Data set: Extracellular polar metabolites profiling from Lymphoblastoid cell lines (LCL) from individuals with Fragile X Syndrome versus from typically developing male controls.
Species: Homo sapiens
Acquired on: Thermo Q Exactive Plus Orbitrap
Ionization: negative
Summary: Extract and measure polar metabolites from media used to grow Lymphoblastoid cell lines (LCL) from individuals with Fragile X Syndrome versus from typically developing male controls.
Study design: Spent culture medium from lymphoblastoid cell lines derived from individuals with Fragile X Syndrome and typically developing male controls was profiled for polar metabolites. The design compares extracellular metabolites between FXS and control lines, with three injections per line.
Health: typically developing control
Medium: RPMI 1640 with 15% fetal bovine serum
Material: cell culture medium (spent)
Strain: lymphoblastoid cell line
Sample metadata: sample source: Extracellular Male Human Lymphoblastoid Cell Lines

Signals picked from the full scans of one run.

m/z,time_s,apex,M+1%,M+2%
136.051,527,8.9e5,-,-
163.062,527,8.9e5,-,-
90.008,527,8.8e5,-,-
157.051,527,8.8e5,-,-
118.040,527,8.7e5,-,-
130.040,527,7.9e5,-,-
133.051,527,7.5e5,-,-
120.056,527,6.9e5,-,-
98.023,527,6.6e5,-,-
171.067,527,6.5e5,-,-
159.067,527,6.2e5,-,-
175.062,527,6.2e5,-,-
105.045,527,6.2e5,-,-
186.078,527,5.7e5,-,-
81.044,527,5.6e5,-,-
124.050,527,5.5e5,-,-
150.066,527,5.5e5,-,-
108.019,527,5.4e5,-,-
123.055,527,5.1e5,-,-
100.932,528,1.4e6,-,-
175.046,530,5.2e5,-,-
132.040,530,5.0e5,-,-
107.035,531,2.2e6,-,-
132.029,534,1.9e7,5,-
88.039,534,2.4e6,4,-
231.955,535,1.3e6,-,-
131.081,535,8.3e5,6,-
143.975,535,7.7e5,-,-
174.088,537,5.7e5,10,-
205.960,537,5.5e5,-,-
287.050,538,5.2e5,7,2
130.086,541,1.9e6,-,-
93.033,541,6.0e5,-,-
89.023,543,3.0e6,-,-
194.905,546,3.1e6,-,-
107.035,546,2.1e6,-,-
131.035,546,6.1e5,-,-
195.905,547,5.1e5,9,-
116.927,548,4.6e6,-,-
129.018,548,5.6e5,9,-
117.018,550,1.4e7,4,1
147.029,550,2.2e6,5,-
73.028,550,1.3e6,4,-
117.927,550,5.6e5,-,-
145.013,553,6.2e5,-,-
94.979,554,4.7e6,-,-
93.033,559,5.8e5,-,-
145.013,562,4.1e6,5,-
107.035,562,2.6e6,-,-
101.023,562,2.3e6,5,-
260.999,562,5.6e5,7,9
106.040,563,4.8e6,-,-
132.056,563,1.0e6,-,-
131.035,563,7.5e5,7,18
91.029,563,6.2e5,-,-
121.051,563,5.2e5,-,-
122.035,563,5.2e5,-,-
250.946,563,5.6e5,-,-
120.011,564,1.7e6,4,5
239.016,566,1.2e7,6,9
94.979,566,4.5e6,-,-
203.942,566,7.2e5,-,-
96.968,567,2.0e6,-,-
78.958,569,2.9e6,-,-
96.968,573,3.5e7,-,-
78.958,573,2.0e7,-,-
80.964,573,5.0e5,-,-
158.924,575,1.2e6,-,-
115.002,575,6.1e5,-,-
107.035,576,1.5e6,-,-
216.928,576,6.5e5,-,-
78.958,577,3.5e7,-,-
194.946,577,1.9e7,0,2
512.823,577,7.0e5,-,-
292.924,578,1.6e6,-,-
96.968,579,5.9e7,0,1
176.935,579,2.0e7,-,-
414.846,579,2.2e6,5,2
146.045,579,1.5e6,5,-
132.029,579,8.5e5,-,-
145.061,579,7.6e5,-,-
93.033,580,6.3e5,-,-
134.016,580,6.1e5,-,-
314.906,580,5.3e5,-,-
78.958,582,3.2e7,-,-
133.013,583,1.5e7,-,-
115.002,583,1.8e6,6,-
116.070,583,5.5e5,-,-
80.964,583,5.4e5,-,-
130.086,585,1.9e6,-,-
83.024,585,1.1e6,-,-
131.035,585,8.9e5,-,-
148.051,585,7.8e5,-,-
117.018,585,7.8e5,-,-
91.029,585,7.0e5,-,-
200.986,585,6.4e5,-,-
90.008,585,5.6e5,-,-
136.051,585,5.3e5,-,-
106.040,586,5.6e6,7,-
107.035,586,2.8e6,-,-
